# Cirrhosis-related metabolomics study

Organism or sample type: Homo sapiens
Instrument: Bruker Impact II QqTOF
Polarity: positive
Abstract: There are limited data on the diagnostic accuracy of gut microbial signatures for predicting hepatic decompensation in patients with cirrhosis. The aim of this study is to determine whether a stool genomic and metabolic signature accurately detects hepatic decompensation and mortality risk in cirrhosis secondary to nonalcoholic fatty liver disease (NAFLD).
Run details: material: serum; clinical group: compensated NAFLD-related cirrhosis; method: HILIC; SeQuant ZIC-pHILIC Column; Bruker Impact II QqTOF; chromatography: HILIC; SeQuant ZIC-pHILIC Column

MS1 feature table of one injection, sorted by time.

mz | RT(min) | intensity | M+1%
126.107 | 9.84 | 2.7e3 | -
123.085 | 9.84 | 2.6e3 | -
134.086 | 9.89 | 7.9e3 | -
116.075 | 9.89 | 3.2e3 | -
169.041 | 9.95 | 1.2e5 | 6
212.101 | 9.95 | 1.0e4 | -
213.119 | 9.95 | 3.0e3 | 24
120.070 | 10.00 | 1.5e5 | 5
102.059 | 10.00 | 2.4e4 | -
74.064 | 10.00 | 2.2e4 | -
110.032 | 10.00 | 2.6e3 | -
168.082 | 10.02 | 3.3e4 | 10
142.052 | 10.02 | 6.8e3 | -
169.064 | 10.15 | 1.2e4 | -
293.152 | 10.19 | 3.6e3 | -
205.136 | 10.19 | 2.8e3 | -
147.081 | 10.25 | 8.0e5 | 6
130.054 | 10.25 | 5.1e5 | 5
84.048 | 10.25 | 2.4e4 | -
101.075 | 10.25 | 2.3e4 | 4
118.066 | 10.25 | 1.4e4 | -
660.070 | 10.30 | 8.2e3 | -
662.067 | 10.30 | 5.9e3 | -
497.068 | 10.30 | 3.4e3 | -
719.065 | 10.30 | 3.0e3 | -
664.065 | 10.30 | 2.8e3 | -
113.112 | 10.30 | 2.6e3 | -
76.043 | 10.35 | 5.3e4 | -
713.074 | 10.35 | 1.5e4 | 23
212.101 | 10.35 | 1.5e4 | 9
711.077 | 10.35 | 1.4e4 | 28
607.068 | 10.35 | 9.7e3 | 42
605.071 | 10.35 | 8.7e3 | -
658.073 | 10.35 | 7.3e3 | 13
717.068 | 10.35 | 6.9e3 | -
185.086 | 10.35 | 6.8e3 | -
606.070 | 10.35 | 6.8e3 | -
709.079 | 10.35 | 6.7e3 | 20
219.103 | 10.35 | 5.6e3 | -
203.097 | 10.35 | 4.4e3 | -
